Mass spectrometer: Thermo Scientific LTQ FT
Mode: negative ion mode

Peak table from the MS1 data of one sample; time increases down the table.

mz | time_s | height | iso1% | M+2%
627.035 | 552 | 1.2e4 | 21 | 7
649.030 | 552 | 1.1e4 | 16 | -
419.045 | 554 | 5.7e4 | 14 | 2
435.018 | 554 | 1.6e4 | - | -
647.070 | 558 | 1.1e4 | 21 | 8
205.035 | 560 | 4.5e4 | 8 | -
433.060 | 560 | 4.3e4 | 15 | -
449.034 | 560 | 1.3e4 | - | -
273.023 | 565 | 1.1e4 | - | -
375.055 | 579 | 2.3e4 | 15 | -
317.049 | 579 | 2.2e4 | 9 | -
423.151 | 586 | 1.4e4 | 16 | -
629.185 | 615 | 4.7e4 | 27 | 7
173.009 | 636 | 1.6e4 | - | -
554.145 | 636 | 1.5e4 | 28 | -
433.060 | 638 | 2.3e5 | 15 | 3
411.078 | 638 | 9.3e4 | 15 | -
661.085 | 638 | 6.4e4 | 22 | 6
449.034 | 638 | 4.9e4 | 16 | 7
639.103 | 638 | 4.1e4 | 28 | 5
655.066 | 638 | 3.2e4 | 23 | 11
677.061 | 638 | 2.4e4 | 23 | 11
455.042 | 638 | 2.3e4 | 18 | -
867.128 | 638 | 1.9e4 | 33 | -
883.096 | 638 | 1.7e4 | 27 | -
1035.365 | 638 | 1.5e4 | 44 | 14
819.432 | 638 | 1.5e4 | 47 | 16
655.081 | 638 | 1.4e4 | 26 | 25
861.111 | 638 | 1.1e4 | 25 | -
671.040 | 638 | 1.0e4 | 21 | 15
273.023 | 641 | 1.8e4 | - | -
205.035 | 651 | 1.1e5 | 7 | -
380.157 | 685 | 2.3e4 | 15 | -
232.059 | 717 | 1.1e4 | 10 | -
293.124 | 773 | 1.4e4 | 13 | -
403.162 | 793 | 1.0e4 | - | -
529.304 | 834 | 1.6e4 | 26 | 4
629.185 | 849 | 8.0e4 | 27 | 7
697.173 | 849 | 1.0e4 | 27 | 8
1028.352 | 878 | 3.0e4 | 42 | 16
982.346 | 878 | 2.2e4 | 48 | 15
403.161 | 883 | 6.7e4 | 20 | 2
471.149 | 883 | 1.1e4 | 19 | -
1012.356 | 911 | 3.8e4 | 46 | 14
443.193 | 917 | 2.1e4 | - | -
342.088 | 917 | 1.5e4 | 12 | 5
365.019 | 923 | 1.3e4 | - | -
804.296 | 967 | 2.9e4 | 37 | 11
365.019 | 978 | 1.7e4 | 11 | 4
403.161 | 991 | 3.2e4 | 20 | 2
443.193 | 1004 | 1.4e5 | 22 | 3
511.181 | 1004 | 2.4e4 | 22 | -
663.163 | 1004 | 1.1e4 | 30 | 65
341.088 | 1012 | 2.3e4 | 14 | -
477.162 | 1022 | 4.2e4 | 21 | -
271.070 | 1022 | 1.7e4 | 11 | -
203.083 | 1022 | 1.3e4 | 11 | -
407.173 | 1022 | 1.1e4 | 22 | -
249.088 | 1022 | 1.1e4 | 12 | -
323.135 | 1032 | 1.6e4 | 10 | -
285.062 | 1032 | 1.1e4 | - | -
820.290 | 1095 | 1.8e4 | 36 | 11
220.959 | 1132 | 1.5e4 | - | -
850.301 | 1132 | 1.4e4 | 36 | 12
401.110 | 1143 | 1.5e4 | 17 | -
393.081 | 1157 | 2.6e4 | 16 | -
545.063 | 1157 | 1.5e4 | 26 | 60
651.194 | 1157 | 1.5e4 | 33 | -
325.093 | 1159 | 6.1e4 | 17 | -
371.099 | 1159 | 5.3e4 | 16 | -
679.189 | 1159 | 2.0e4 | 35 | -
375.070 | 1159 | 1.2e4 | - | -
674.204 | 1159 | 1.0e4 | 32 | -
353.088 | 1161 | 9.8e4 | 17 | 2
421.076 | 1163 | 2.0e4 | 19 | -
191.056 | 1163 | 1.1e4 | - | -
741.262 | 1169 | 1.6e4 | 39 | 11
387.166 | 1171 | 1.5e5 | 19 | 2
455.154 | 1171 | 2.1e4 | 19 | -
447.151 | 1173 | 6.0e4 | 22 | 4
515.139 | 1173 | 1.1e4 | 21 | -
401.146 | 1173 | 1.0e4 | 20 | -
729.263 | 1203 | 2.1e4 | 34 | 7
431.120 | 1222 | 1.8e4 | 18 | -
385.115 | 1222 | 1.1e4 | 17 | -
353.088 | 1234 | 5.0e5 | 17 | 1
707.184 | 1234 | 2.2e5 | 35 | 8
421.076 | 1234 | 8.5e4 | 17 | 2
729.166 | 1234 | 8.0e4 | 35 | 8
375.070 | 1234 | 5.5e4 | 16 | -
191.056 | 1234 | 5.4e4 | 7 | -
573.058 | 1234 | 3.7e4 | 26 | 59
702.199 | 1234 | 3.2e4 | 33 | 7
595.040 | 1234 | 2.8e4 | 23 | 59
399.094 | 1234 | 2.7e4 | 19 | -
483.046 | 1234 | 1.5e4 | 17 | -
489.063 | 1234 | 1.5e4 | 20 | 10
724.181 | 1234 | 1.4e4 | 43 | -
387.167 | 1251 | 2.4e4 | 19 | 2
567.194 | 1254 | 2.7e4 | 25 | -
335.135 | 1254 | 1.9e4 | 13 | -
427.183 | 1259 | 1.2e4 | 16 | -
355.104 | 1262 | 1.9e4 | 16 | -
623.185 | 1271 | 1.0e4 | 24 | -
387.166 | 1279 | 7.0e4 | 18 | -
455.154 | 1279 | 1.1e4 | 21 | -
218.962 | 1281 | 2.5e4 | - | -
569.210 | 1305 | 1.4e4 | 26 | -
431.193 | 1312 | 1.9e5 | 21 | 3
499.181 | 1312 | 3.1e4 | 21 | 3
605.158 | 1312 | 2.1e4 | 29 | 65
389.182 | 1325 | 1.5e4 | 17 | -
351.130 | 1334 | 1.4e4 | 14 | -
355.104 | 1336 | 1.1e5 | 17 | 1
401.109 | 1336 | 3.1e4 | 17 | -
469.097 | 1336 | 1.6e4 | 21 | -
575.074 | 1336 | 1.5e4 | 27 | 63
423.092 | 1336 | 1.2e4 | 16 | -
353.088 | 1341 | 2.7e4 | 17 | -
385.114 | 1346 | 5.7e4 | 18 | 2
727.247 | 1348 | 2.2e4 | 35 | 6
418.209 | 1367 | 1.5e4 | 18 | -
491.141 | 1383 | 5.2e4 | 21 | 3
559.130 | 1383 | 1.1e4 | 22 | -
727.248 | 1389 | 3.1e4 | 37 | 8
757.258 | 1392 | 1.1e4 | 42 | 9
385.115 | 1419 | 2.9e4 | 16 | -
431.120 | 1419 | 1.1e4 | 19 | -
461.167 | 1422 | 2.0e4 | 20 | -
757.258 | 1422 | 1.6e4 | 32 | 8
787.270 | 1435 | 3.6e4 | 37 | 9
439.183 | 1438 | 1.4e4 | 17 | -
218.962 | 1441 | 2.6e4 | - | -
583.205 | 1471 | 1.2e4 | 26 | -
403.161 | 1474 | 5.5e4 | 19 | 2
1218.414 | 1479 | 3.0e4 | 56 | 22
1188.405 | 1486 | 1.7e4 | 60 | 24
385.115 | 1489 | 2.9e4 | 18 | -
431.193 | 1500 | 1.7e4 | 21 | -
377.182 | 1508 | 3.3e4 | 19 | -
418.209 | 1508 | 1.5e4 | 21 | -
1188.405 | 1513 | 2.4e4 | 56 | 22
1158.395 | 1519 | 2.4e4 | 53 | 20
741.191 | 1524 | 1.5e4 | 41 | 9
760.827 | 1527 | 1.6e4 | 62 | -
693.352 | 1530 | 4.5e4 | 40 | 10
577.252 | 1551 | 1.3e4 | 27 | -
741.190 | 1568 | 1.2e5 | 36 | 9
218.962 | 1570 | 2.8e4 | - | -
1314.598 | 1572 | 1.4e5 | 66 | 26
471.188 | 1572 | 1.1e5 | 23 | 4
679.799 | 1572 | 5.3e4 | 64 | -
539.176 | 1572 | 2.7e4 | 27 | 4
691.158 | 1572 | 1.8e4 | 31 | 62
1382.594 | 1572 | 1.5e4 | 75 | 28
693.351 | 1584 | 2.2e5 | 41 | 10
761.340 | 1584 | 1.3e4 | 43 | 9
577.252 | 1610 | 2.0e4 | 27 | 7
405.177 | 1621 | 1.1e4 | 19 | -
359.135 | 1635 | 4.2e4 | 15 | -
1314.604 | 1652 | 1.4e4 | 64 | 27
679.801 | 1652 | 1.1e4 | 61 | -
577.252 | 1658 | 2.3e4 | 24 | 4
417.178 | 1669 | 1.0e4 | 18 | -
725.196 | 1695 | 4.1e4 | 34 | 8
597.184 | 1697 | 3.2e4 | 28 | 5
627.232 | 1697 | 3.0e4 | 30 | 6
581.226 | 1697 | 1.2e4 | 29 | -
565.194 | 1711 | 9.9e4 | 28 | 5
633.182 | 1711 | 2.0e4 | 28 | -
609.147 | 1717 | 7.6e5 | 29 | 7
723.141 | 1717 | 6.4e4 | 29 | 8
677.136 | 1717 | 3.9e4 | 26 | 6
655.154 | 1717 | 3.1e4 | 24 | 9
829.119 | 1717 | 2.5e4 | 36 | 64
645.125 | 1717 | 1.9e4 | 28 | 26
791.130 | 1717 | 1.1e4 | 35 | -
958.261 | 1717 | 1.1e4 | 62 | 21
760.827 | 1726 | 5.8e4 | 71 | -
1094.545 | 1731 | 1.3e4 | 54 | 19
595.205 | 1734 | 3.9e4 | 29 | 3
220.959 | 1756 | 1.9e4 | - | -
417.177 | 1756 | 1.7e4 | 20 | -
373.187 | 1756 | 1.4e4 | 20 | -
471.188 | 1758 | 3.7e4 | 21 | 3
286.950 | 1758 | 1.3e4 | - | -
1304.563 | 1789 | 1.6e4 | 52 | 54
1314.595 | 1791 | 5.7e5 | 74 | 27
679.798 | 1791 | 3.8e5 | 69 | -
1382.589 | 1791 | 1.1e5 | 68 | 28
766.781 | 1791 | 6.1e4 | 80 | -
713.792 | 1791 | 5.4e4 | 74 | -
1315.099 | 1791 | 4.1e4 | 36 | -
674.784 | 1791 | 2.7e4 | 71 | -
1488.563 | 1791 | 2.4e4 | 81 | 80
1348.589 | 1791 | 1.8e4 | 131 | -
1268.589 | 1791 | 1.6e4 | 57 | 16
831.351 | 1791 | 1.5e4 | 86 | -
656.795 | 1791 | 1.5e4 | - | -
697.758 | 1791 | 1.2e4 | 47 | -
1152.549 | 1801 | 2.1e4 | 64 | 23
567.209 | 1809 | 2.0e4 | 26 | -
579.174 | 1812 | 1.0e4 | 27 | -
415.198 | 1815 | 2.4e4 | 17 | 2
1112.555 | 1820 | 2.0e4 | 53 | 20
444.236 | 1820 | 1.0e4 | 20 | -
1152.549 | 1825 | 7.7e4 | 60 | 22
1220.540 | 1825 | 1.2e4 | 62 | 20
416.090 | 1833 | 1.4e4 | - | -
1094.543 | 1844 | 7.7e4 | 56 | 19
1162.533 | 1844 | 1.7e4 | 55 | 21
1094.543 | 1863 | 7.3e4 | 56 | 21
1162.533 | 1863 | 1.4e4 | 54 | -
1110.538 | 1880 | 6.3e4 | 56 | 19
1178.527 | 1880 | 1.2e4 | 56 | 21
593.152 | 1882 | 1.1e5 | 30 | 6
625.216 | 1885 | 1.4e4 | 26 | 7
415.198 | 1911 | 3.2e4 | 20 | 3
565.194 | 1930 | 7.7e4 | 27 | 5
633.182 | 1930 | 1.2e4 | 31 | -
947.249 | 1933 | 9.6e4 | 44 | 15
1094.544 | 1935 | 3.9e4 | 56 | 21
328.119 | 1948 | 4.5e4 | 18 | -
374.125 | 1948 | 2.5e4 | 19 | -
310.109 | 1948 | 1.2e4 | 23 | -
348.103 | 1961 | 3.5e4 | - | -
394.108 | 1967 | 1.3e4 | - | -
1096.556 | 1969 | 1.5e5 | 57 | 20
1164.547 | 1969 | 4.1e4 | 54 | 20
949.469 | 1972 | 1.9e4 | 48 | 16
1270.526 | 1972 | 1.2e4 | 58 | 77
1106.542 | 1976 | 1.7e4 | 57 | 20
1152.545 | 1977 | 1.0e6 | 59 | 23
1220.537 | 1977 | 1.8e5 | 57 | 21
1326.515 | 1977 | 5.0e4 | 64 | 86
1142.517 | 1977 | 3.5e4 | 55 | 50
1288.526 | 1977 | 1.8e4 | 63 | 27
1282.508 | 1977 | 1.2e4 | 67 | -
1186.471 | 1977 | 1.2e4 | 57 | 102
965.297 | 1989 | 2.8e4 | 49 | 14
917.239 | 2002 | 7.1e4 | 47 | 14
949.467 | 2023 | 1.8e5 | 48 | 16
1017.458 | 2023 | 2.3e4 | 52 | 15
931.255 | 2049 | 2.9e4 | 49 | 15
1387.606 | 2049 | 1.3e4 | 69 | -
716.302 | 2049 | 1.2e4 | 73 | -
733.322 | 2057 | 1.4e4 | 79 | -
718.316 | 2059 | 1.5e4 | 56 | -
667.225 | 2078 | 1.2e4 | 31 | -
1389.612 | 2083 | 1.1e5 | 66 | 54
717.308 | 2083 | 6.7e4 | 71 | -
1457.610 | 2083 | 2.5e4 | 70 | 73
719.324 | 2083 | 1.8e4 | 66 | -
1343.607 | 2083 | 1.6e4 | 67 | -
1180.578 | 2083 | 1.1e4 | 62 | -
1211.570 | 2087 | 1.9e4 | 67 | -
515.120 | 2094 | 3.6e4 | 26 | 4
1345.621 | 2094 | 1.4e4 | 70 | 34
718.818 | 2102 | 1.7e4 | - | -
1152.549 | 2107 | 1.5e4 | 58 | 18
901.245 | 2122 | 2.1e4 | 40 | 13
1035.469 | 2138 | 1.0e4 | 53 | 17
921.270 | 2143 | 2.2e4 | 48 | 14
753.301 | 2149 | 1.8e4 | 43 | 10
783.237 | 2157 | 1.1e4 | 32 | 7
1134.537 | 2162 | 2.4e4 | 56 | 20
732.316 | 2182 | 2.0e4 | 63 | -
1240.603 | 2204 | 1.2e4 | 59 | 25
1076.528 | 2205 | 1.0e6 | 57 | 21
1144.521 | 2205 | 1.8e5 | 59 | 21
1030.526 | 2205 | 3.6e4 | 53 | 18
1066.501 | 2205 | 3.3e4 | 66 | 47
1212.509 | 2205 | 2.4e4 | 59 | 21
1206.494 | 2205 | 2.0e4 | 58 | 21
1112.452 | 2205 | 1.6e4 | 51 | 22
1110.454 | 2205 | 1.3e4 | 56 | -
1120.560 | 2205 | 1.0e4 | 40 | -
1250.498 | 2207 | 6.6e4 | 66 | 78
1127.558 | 2207 | 1.5e4 | - | -
1310.520 | 2214 | 5.5e4 | 61 | 83
1136.550 | 2216 | 8.9e5 | 60 | 22
1204.543 | 2216 | 2.1e5 | 61 | 22
1090.548 | 2216 | 3.4e4 | 60 | 24
1126.524 | 2216 | 2.9e4 | 59 | 44
1272.532 | 2216 | 2.0e4 | 70 | 26
1266.515 | 2216 | 1.6e4 | 70 | 29
1172.476 | 2216 | 1.3e4 | 47 | 22
1194.515 | 2216 | 1.1e4 | 53 | 48
220.959 | 2226 | 2.0e4 | - | -
1108.555 | 2231 | 2.9e5 | 59 | 21
1176.548 | 2231 | 7.2e4 | 59 | 21
1282.526 | 2231 | 2.4e4 | 68 | 89
1062.552 | 2231 | 1.3e4 | 48 | 15
1145.692 | 2246 | 5.3e4 | 66 | 25
1078.412 | 2262 | 2.5e4 | - | -
1163.516 | 2262 | 2.1e4 | - | -
1108.561 | 2262 | 1.6e4 | - | -
1209.513 | 2264 | 4.3e4 | - | -
1178.476 | 2264 | 2.2e4 | - | -
1078.703 | 2264 | 2.2e4 | - | -
1146.464 | 2264 | 1.7e4 | - | -
1078.817 | 2264 | 1.6e4 | - | -
1120.559 | 2264 | 1.3e4 | - | -
1142.475 | 2264 | 1.2e4 | - | -
1076.551 | 2264 | 1.2e4 | - | -
1069.522 | 2265 | 1.2e5 | - | -
1122.575 | 2265 | 6.1e4 | 58 | -
1381.658 | 2265 | 5.5e4 | - | -
1071.520 | 2265 | 4.2e4 | 40 | -
1078.297 | 2265 | 1.8e4 | 75 | -
1080.643 | 2265 | 1.2e4 | - | -
1078.545 | 2266 | 1.3e7 | 55 | 19
1032.543 | 2266 | 4.8e5 | 51 | 17
1113.473 | 2266 | 3.7e4 | - | -
1077.545 | 2266 | 2.0e4 | - | -
1096.542 | 2266 | 2.0e4 | - | -
1078.270 | 2266 | 1.7e4 | 93 | -
1078.132 | 2266 | 1.4e4 | 61 | -
1078.215 | 2266 | 1.3e4 | - | -
1140.465 | 2266 | 1.2e4 | - | -
1252.517 | 2268 | 4.5e5 | 63 | 80
1115.472 | 2268 | 4.2e4 | 31 | -
1079.714 | 2268 | 1.6e4 | - | -
1131.513 | 2268 | 1.4e4 | - | -
1078.874 | 2268 | 1.0e4 | 119 | -
1068.519 | 2270 | 2.1e5 | - | -
1070.518 | 2270 | 1.0e5 | - | -
1208.509 | 2270 | 7.6e4 | - | -
1078.634 | 2270 | 4.8e4 | - | -
1382.660 | 2270 | 3.9e4 | 53 | -
1276.498 | 2270 | 1.7e4 | - | -
1079.043 | 2270 | 1.2e4 | - | -
1079.407 | 2272 | 1.5e4 | - | -
1146.537 | 2273 | 9.2e5 | 56 | 20
1214.527 | 2273 | 7.6e4 | 49 | 19
1114.469 | 2273 | 7.5e4 | - | -
1112.470 | 2273 | 7.0e4 | - | -
1136.511 | 2273 | 4.1e4 | 51 | 37
1320.505 | 2273 | 3.1e4 | 70 | 69
1095.538 | 2273 | 3.0e4 | - | -
1162.511 | 2273 | 2.9e4 | - | -
1100.529 | 2273 | 2.5e4 | 53 | -
1130.515 | 2273 | 2.2e4 | - | -
1210.515 | 2273 | 2.0e4 | - | -
1124.583 | 2273 | 1.6e4 | - | -
1179.477 | 2273 | 1.3e4 | - | -
1121.562 | 2273 | 1.1e4 | - | -
1177.471 | 2274 | 1.3e4 | - | -
493.230 | 2279 | 4.2e4 | 21 | -
1145.690 | 2280 | 4.9e4 | 66 | 27
220.959 | 2287 | 1.9e4 | - | -
1076.531 | 2289 | 1.3e4 | 52 | -
1180.543 | 2294 | 2.0e4 | 55 | 19
394.108 | 2299 | 1.2e4 | 19 | -
825.248 | 2302 | 2.4e4 | 41 | 10
1048.537 | 2315 | 3.9e4 | 55 | 18
863.358 | 2329 | 5.5e4 | 43 | 10
1092.565 | 2415 | 1.7e4 | 59 | 20
967.517 | 2433 | 5.6e4 | 49 | 16
499.256 | 2433 | 1.3e4 | 26 | -
529.266 | 2514 | 5.2e4 | 30 | 5
485.240 | 2530 | 1.2e4 | 24 | -
677.152 | 2564 | 2.0e4 | 37 | 9
675.323 | 2579 | 1.1e4 | 34 | -
1455.611 | 2590 | 2.7e4 | 33 | -
1455.945 | 2590 | 2.3e4 | 21 | -
1456.277 | 2590 | 1.4e4 | - | -
1454.611 | 2590 | 1.2e4 | 205 | -
1455.278 | 2595 | 2.8e4 | - | -
875.329 | 2600 | 4.8e4 | 37 | 13
573.291 | 2602 | 2.2e4 | 34 | -
1454.946 | 2619 | 1.3e4 | 146 | -
539.250 | 2671 | 1.7e4 | 27 | -
701.303 | 2684 | 1.1e4 | 38 | -
615.266 | 2696 | 6.5e4 | 30 | 6
218.962 | 2696 | 2.8e4 | - | -
571.277 | 2696 | 1.1e4 | 33 | 6
286.950 | 2733 | 1.2e4 | - | -
659.396 | 2755 | 4.5e4 | - | -
348.103 | 2769 | 3.6e4 | - | -
659.294 | 2774 | 2.1e4 | 36 | 8
660.400 | 2880 | 1.6e4 | - | -
271.061 | 2961 | 2.0e5 | 16 | 1
339.049 | 2961 | 1.6e4 | 17 | -
543.130 | 2961 | 1.5e4 | 31 | -
385.054 | 2961 | 1.4e4 | 18 | -
620.172 | 2961 | 1.4e4 | 33 | -
271.061 | 3029 | 2.2e4 | 14 | -
416.090 | 3265 | 1.3e4 | - | -
218.962 | 3271 | 2.4e4 | - | -
267.066 | 3405 | 2.4e6 | 17 | 1
535.139 | 3405 | 1.2e6 | 34 | 6
487.035 | 3405 | 1.0e5 | 25 | 68
335.053 | 3405 | 9.9e4 | 17 | -
313.072 | 3405 | 5.6e4 | 20 | -
571.116 | 3405 | 1.9e4 | 38 | 32
303.043 | 3405 | 1.9e4 | - | -
603.127 | 3405 | 1.8e4 | 38 | -
381.059 | 3405 | 1.3e4 | - | -
252.043 | 3406 | 2.2e5 | 16 | -
